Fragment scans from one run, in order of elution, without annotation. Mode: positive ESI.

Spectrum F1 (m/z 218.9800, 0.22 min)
-----
218.9837; 100
201.9737; 2
200.9728; 16
191.9894; 2
190.9886; 22
190.9532; 1
182.9613; 1
172.9780; 3
162.9938; 4
153.0095; 2
134.9988; 4
116.9880; 1
102.9702; 1
84.9598; 6
-----

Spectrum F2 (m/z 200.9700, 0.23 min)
-----
200.9728; 25
191.9895; 7
190.9885; 100
172.9780; 13
162.9937; 25
153.0093; 10
144.9831; 3
134.9988; 28
116.9882; 4
102.9702; 6
84.9597; 30
-----

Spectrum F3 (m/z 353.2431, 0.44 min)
-----
353.2459; 100
347.4285; 6
335.2326; 44
335.1221; 7
309.0041; 5
290.2111; 26
278.9807; 6
250.0542; 6
206.1544; 7
156.0764; 5
148.1108; 5
130.0865; 24
128.0708; 8
123.0809; 7
116.0714; 6
114.0660; 5
110.0715; 6
96.0811; 6
91.9099; 6
87.0439; 6
84.0809; 78
70.0654; 20
-----

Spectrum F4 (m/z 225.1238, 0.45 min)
-----
225.1215; 100
209.1283; 4
208.0958; 6
208.0611; 11
207.1134; 10
182.0811; 4
180.1013; 4
180.0656; 21
179.1182; 11
152.0707; 10
140.0708; 4
140.0340; 4
136.0752; 21
122.0599; 4
110.0712; 11
110.0597; 4
108.0805; 4
88.0758; 16
87.0441; 6
84.0809; 18
82.0653; 4
70.0655; 12
-----

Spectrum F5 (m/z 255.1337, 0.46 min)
-----
255.1357; 100
238.0707; 9
237.1222; 4
237.0880; 5
210.1107; 5
210.0757; 5
197.1281; 5
169.0979; 18
165.1388; 8
152.0704; 4
150.1027; 12
142.0862; 9
130.0862; 9
126.0547; 12
126.0222; 5
123.0555; 5
112.0866; 5
110.0713; 4
87.0441; 15
84.0809; 28
83.0606; 4
70.0654; 19
-----

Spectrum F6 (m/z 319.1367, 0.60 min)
-----
319.1352; 73
301.1175; 12
228.0925; 5
227.0891; 100
211.0867; 12
115.0366; 9
86.0959; 2
84.0808; 3
-----

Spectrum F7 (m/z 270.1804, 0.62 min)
-----
270.1812; 100
199.1086; 8
183.1501; 7
180.2286; 7
156.0769; 9
147.1903; 6
84.0811; 10
72.0811; 15
70.0655; 13
-----

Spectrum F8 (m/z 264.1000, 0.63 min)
-----
264.1013; 53
222.0770; 4
204.0638; 3
182.1289; 100
160.0758; 4
150.0551; 3
140.0828; 3
139.0746; 2
127.0863; 20
126.0661; 10
102.0650; 2
87.9295; 2
87.0442; 4
84.0807; 3
70.0654; 3
58.0656; 4
-----

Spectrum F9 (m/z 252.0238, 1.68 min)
-----
252.0241; 100
233.0923; 28
229.2088; 7
226.0452; 8
207.0755; 14
134.0444; 6
99.9307; 7
-----

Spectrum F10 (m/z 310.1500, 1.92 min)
-----
310.1468; 100
146.0272; 58
105.0005; 4
100.0217; 13
-----

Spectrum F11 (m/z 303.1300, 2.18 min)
-----
303.1345; 68
285.1227; 100
230.2524; 5
195.0918; 60
84.0808; 11
-----

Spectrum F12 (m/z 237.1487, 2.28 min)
-----
237.1467; 100
219.1383; 30
201.1268; 20
191.1429; 6
183.1167; 5
173.1327; 12
163.0758; 30
149.0599; 21
135.0804; 52
125.0597; 12
121.0649; 97
117.0699; 9
107.0856; 10
107.0496; 23
105.0701; 8
98.9327; 4
95.0855; 12
93.0700; 22
83.0493; 7
79.0543; 22
69.0702; 10
55.0183; 5
-----

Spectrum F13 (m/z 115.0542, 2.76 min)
-----
115.0544; 100
100.9106; 2
92.9477; 2
91.9484; 2
91.0578; 3
90.9479; 10
74.9380; 13
73.9380; 15
73.0649; 1
72.9374; 27
72.0811; 2
70.0655; 71
69.0703; 2
69.0337; 2
57.9353; 2
56.9652; 9
-----

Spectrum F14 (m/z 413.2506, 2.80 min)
-----
413.2532; 100
395.2894; 10
377.2809; 7
273.1254; 7
235.1917; 5
212.0709; 12
160.9809; 5
145.1623; 5
116.0709; 7
84.0811; 7
72.0812; 7
70.0655; 10
62.0354; 5
-----

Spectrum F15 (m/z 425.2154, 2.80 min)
-----
425.2188; 100
295.1259; 9
201.0556; 7
141.9088; 6
137.8185; 6
91.9125; 11
84.0808; 10
70.0654; 6
-----

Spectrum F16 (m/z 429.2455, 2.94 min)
-----
429.2476; 100
378.9759; 8
251.9220; 7
105.8627; 7
86.0963; 7
84.0810; 10
72.0811; 8
70.0655; 11
58.9589; 5
-----

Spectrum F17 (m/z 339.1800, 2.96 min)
-----
339.1779; 100
251.3137; 5
208.0960; 9
208.0605; 7
127.9221; 5
92.0707; 5
84.0810; 11
-----

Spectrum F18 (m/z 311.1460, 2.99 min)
-----
311.1449; 100
189.0556; 6
180.1519; 5
116.0706; 8
-----

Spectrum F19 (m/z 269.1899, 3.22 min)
-----
269.1901; 100
260.9131; 5
251.1801; 11
241.1948; 7
225.1640; 7
223.1477; 6
211.1468; 7
155.0848; 6
136.0662; 5
105.0700; 11
84.0811; 6
81.0695; 5
67.0548; 5
-----

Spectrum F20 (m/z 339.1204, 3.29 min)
-----
339.1198; 100
321.1657; 4
311.7055; 3
233.8249; 3
109.0650; 3
84.0810; 3
70.0653; 3
63.0854; 2
57.0539; 2
-----

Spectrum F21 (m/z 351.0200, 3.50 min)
-----
351.0179; 21
271.0602; 100
169.8253; 4
167.1402; 5
84.0810; 7
65.9902; 5
-----

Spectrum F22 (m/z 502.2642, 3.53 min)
-----
502.2612; 3
484.2491; 16
386.1844; 14
383.6588; 2
359.2365; 3
305.9893; 2
209.1336; 2
194.0496; 3
148.0040; 100
142.1766; 2
116.0709; 2
81.0701; 2
-----

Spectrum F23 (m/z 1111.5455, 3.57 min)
-----
717.6769; 9
480.2761; 12
462.2674; 100
429.9403; 7
337.2523; 59
319.2417; 33
227.1440; 11
213.1653; 9
209.1340; 8
199.1485; 7
126.0221; 43
-----

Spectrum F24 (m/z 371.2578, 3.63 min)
-----
371.2559; 100
354.2508; 6
353.2468; 67
335.2359; 20
266.7242; 6
253.1588; 6
252.1861; 10
245.1549; 6
229.1570; 6
211.1484; 19
199.1488; 9
159.1167; 11
157.1014; 11
145.1015; 21
143.0847; 6
123.0803; 10
121.1008; 8
107.0855; 7
95.0856; 23
93.0697; 7
91.9102; 9
81.0702; 9
-----

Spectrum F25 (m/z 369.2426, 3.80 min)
-----
369.2379; 100
351.2323; 63
333.2203; 13
323.2372; 45
305.2260; 43
243.1380; 19
227.1435; 11
223.1486; 9
211.1481; 13
199.1478; 10
197.1332; 18
185.1325; 9
159.1172; 11
157.1008; 8
147.1169; 5
145.1013; 15
133.1010; 8
121.1012; 9
105.0698; 9
95.0858; 15
93.0702; 16
81.0702; 10
-----

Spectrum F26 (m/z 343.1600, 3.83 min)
-----
325.2612; 3
314.9519; 2
299.1761; 2
290.7740; 3
288.0451; 2
285.1595; 39
284.1512; 4
283.1432; 15
281.1344; 3
271.1431; 8
225.1388; 31
212.1306; 4
211.1231; 34
180.1021; 24
165.0746; 2
164.0707; 100
136.0757; 69
120.0808; 3
-----

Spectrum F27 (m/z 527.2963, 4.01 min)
-----
527.2999; 100
518.3505; 10
299.6829; 8
285.3116; 8
128.0711; 13
111.0687; 8
-----

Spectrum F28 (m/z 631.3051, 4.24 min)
-----
599.2608; 3
427.3187; 3
349.1049; 3
330.1516; 3
329.1470; 100
325.1523; 21
206.0784; 12
205.0709; 6
204.0634; 28
202.0841; 51
149.0963; 21
132.0420; 24
-----

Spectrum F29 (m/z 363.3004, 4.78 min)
-----
363.3038; 62
346.2755; 37
328.2627; 12
274.9818; 7
257.1899; 16
253.9949; 7
171.1177; 11
137.8892; 7
121.1010; 9
119.0858; 7
93.0703; 12
91.0542; 8
81.0699; 10
79.0546; 8
72.0811; 100
70.0656; 56
67.0546; 8
57.9961; 6
-----

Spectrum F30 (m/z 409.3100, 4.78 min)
-----
409.3076; 100
391.2983; 48
213.1635; 37
199.1483; 95
187.1486; 59
175.1482; 37
173.1326; 75
161.1327; 48
159.1168; 65
157.1013; 47
147.1170; 49
145.1012; 51
135.1166; 40
133.1012; 45
121.1012; 44
119.0857; 69
109.1012; 48
107.0854; 40
105.0701; 33
95.0854; 78
93.0700; 35
81.0700; 51
-----

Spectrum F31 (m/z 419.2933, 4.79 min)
-----
419.2892; 75
213.1638; 10
211.1483; 21
199.1480; 100
197.1321; 43
187.1483; 21
185.1323; 22
173.1328; 18
171.1171; 24
169.1017; 9
161.1330; 20
159.1170; 29
157.1014; 35
147.1171; 19
145.1013; 21
133.1010; 21
121.1013; 8
119.0857; 29
107.0855; 10
105.0700; 10
95.0857; 24
81.0702; 16
-----

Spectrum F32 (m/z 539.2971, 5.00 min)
-----
539.2979; 100
166.0869; 10
150.9782; 1
120.0807; 12
-----

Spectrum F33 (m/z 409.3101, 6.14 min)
-----
409.3066; 100
391.2990; 40
203.1792; 35
189.1638; 52
187.1487; 32
177.1640; 50
175.1479; 54
173.1324; 36
161.1328; 29
149.1326; 57
147.1172; 45
135.1169; 35
133.1014; 34
123.1169; 28
121.1012; 79
119.0855; 42
111.0802; 30
109.1012; 43
107.0857; 46
95.0857; 58
93.0699; 32
81.0701; 41
-----

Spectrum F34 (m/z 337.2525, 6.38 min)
-----
337.2504; 100
319.2411; 27
309.2573; 7
231.1758; 5
227.1440; 11
209.1326; 25
175.1480; 6
171.1160; 7
147.9981; 5
145.1012; 6
133.1011; 6
121.1013; 10
119.0854; 5
109.1012; 27
107.0855; 12
95.0858; 12
93.0701; 9
91.9095; 7
83.1035; 5
81.0702; 12
79.0540; 6
67.0546; 5
-----

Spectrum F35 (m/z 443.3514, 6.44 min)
-----
443.3561; 54
425.3417; 100
331.2623; 23
213.1641; 14
201.1633; 25
199.1486; 27
175.1481; 25
173.1327; 29
165.0904; 19
161.1326; 29
159.1170; 47
147.1171; 33
145.1013; 33
135.1169; 22
133.1014; 25
123.1169; 23
121.1011; 22
119.0856; 34
109.1013; 23
107.0856; 38
95.0857; 45
81.0700; 33
-----

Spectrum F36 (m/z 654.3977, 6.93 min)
-----
562.3560; 19
539.6343; 7
418.3074; 22
354.9344; 6
338.3420; 25
321.3315; 9
320.3305; 100
286.0680; 29
267.8907; 7
238.9837; 6
214.7661; 6
184.9717; 6
177.0666; 7
166.0678; 6
148.0071; 8
98.9841; 7
91.9120; 7
65.0017; 6
62.0604; 8
-----

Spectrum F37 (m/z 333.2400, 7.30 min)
-----
333.2397; 100
276.0654; 13
230.7399; 7
226.0822; 14
91.0544; 11
84.0542; 6
58.0656; 7
50.9884; 6
-----

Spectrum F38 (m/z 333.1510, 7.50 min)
-----
333.1511; 100
331.1351; 17
329.1183; 6
241.0523; 5
74.0971; 4
70.8937; 4
-----

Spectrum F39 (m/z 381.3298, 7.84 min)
-----
381.3291; 100
145.0428; 26
129.0479; 31
68.0722; 4
-----

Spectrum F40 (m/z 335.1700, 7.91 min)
-----
335.1668; 100
333.1507; 30
331.1353; 13
329.1216; 4
318.0164; 3
317.6581; 3
305.9674; 3
255.0692; 5
152.9805; 2
144.9582; 2
140.1292; 2
93.9308; 2
91.9127; 3
90.9477; 5
88.9688; 3
72.9375; 4
67.0549; 2
55.9349; 2
-----

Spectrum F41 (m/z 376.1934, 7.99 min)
-----
353.1776; 33
336.1720; 5
335.1669; 100
335.0583; 4
333.1501; 15
240.7424; 4
191.9827; 4
90.9470; 4
85.0994; 3
-----

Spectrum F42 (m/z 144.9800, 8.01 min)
-----
144.9825; 3
121.9662; 100
103.9557; 15
62.9294; 21
-----

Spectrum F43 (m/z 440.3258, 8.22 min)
-----
440.3258; 100
363.3135; 1
305.2804; 12
199.0729; 1
160.0491; 1
158.0339; 18
146.9568; 1
-----

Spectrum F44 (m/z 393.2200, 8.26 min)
-----
347.1877; 51
330.1832; 7
329.1770; 100
327.1613; 15
313.8308; 6
311.1668; 26
309.1508; 28
307.1355; 12
230.8701; 6
152.0273; 6
76.0096; 7
50.0237; 5
-----

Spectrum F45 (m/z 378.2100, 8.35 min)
-----
356.1982; 5
355.1939; 72
337.1826; 100
335.1667; 52
333.1510; 8
266.9548; 5
243.0713; 4
91.9132; 4
90.9478; 5
86.0963; 4
72.9374; 6
-----

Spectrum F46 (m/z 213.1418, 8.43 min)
-----
213.1432; 42
195.1312; 9
172.1917; 5
149.9404; 100
145.0427; 24
131.9300; 64
129.0481; 7
123.8469; 6
90.9034; 11
61.0682; 4
57.0420; 4
-----

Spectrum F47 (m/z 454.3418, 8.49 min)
-----
454.3421; 100
305.2811; 13
213.0885; 2
183.1332; 1
172.0498; 13
103.0587; 1
56.9706; 1
-----

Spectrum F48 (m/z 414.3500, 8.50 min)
-----
414.3492; 64
205.1223; 2
191.1067; 34
189.0908; 3
177.0911; 3
175.0757; 2
152.0833; 3
151.0755; 100
150.0679; 35
-----

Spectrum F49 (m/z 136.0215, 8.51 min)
-----
136.0216; 100
109.0760; 5
107.0858; 3
107.0491; 3
95.0600; 4
94.8999; 4
68.0030; 2
-----

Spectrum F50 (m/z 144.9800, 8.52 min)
-----
144.9821; 3
121.9662; 100
103.9556; 14
62.9295; 19
-----

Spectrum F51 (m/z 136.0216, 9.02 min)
-----
136.0216; 100
131.9164; 1
109.0760; 1
103.9655; 1
100.9011; 1
99.9647; 1
95.0603; 1
71.0334; 1
59.0806; 1
-----

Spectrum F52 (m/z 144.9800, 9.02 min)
-----
144.9822; 3
121.9662; 100
103.9556; 14
62.9295; 19
-----

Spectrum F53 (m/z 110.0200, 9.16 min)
-----
96.0096; 4
94.0077; 3
93.0448; 5
87.0042; 100
77.9990; 3
72.9373; 3
69.0450; 10
67.0546; 3
-----

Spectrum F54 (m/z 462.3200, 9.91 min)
-----
462.3243; 35
363.2066; 100
318.2628; 9
251.0806; 12
228.1726; 8
-----

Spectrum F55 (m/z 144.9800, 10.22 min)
-----
121.9661; 100
103.9557; 11
90.9670; 6
89.9016; 5
69.9659; 5
65.0856; 6
62.9294; 25
53.9483; 6
-----

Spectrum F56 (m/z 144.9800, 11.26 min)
-----
121.9662; 100
119.4597; 4
108.1783; 4
105.6339; 3
103.9558; 15
80.1825; 3
76.5142; 3
62.9295; 22
-----

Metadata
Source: Mus musculus
MS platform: Q Exactive
Setting: chronic disruption of rhythms
Method: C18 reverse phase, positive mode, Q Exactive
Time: day -1
Social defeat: SHC
Material: feces
Strain: C57BL/6N
Treatment: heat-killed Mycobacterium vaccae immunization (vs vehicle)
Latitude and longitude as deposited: 40.10 N, 107.25 W
Title: ONR Primary - Stool
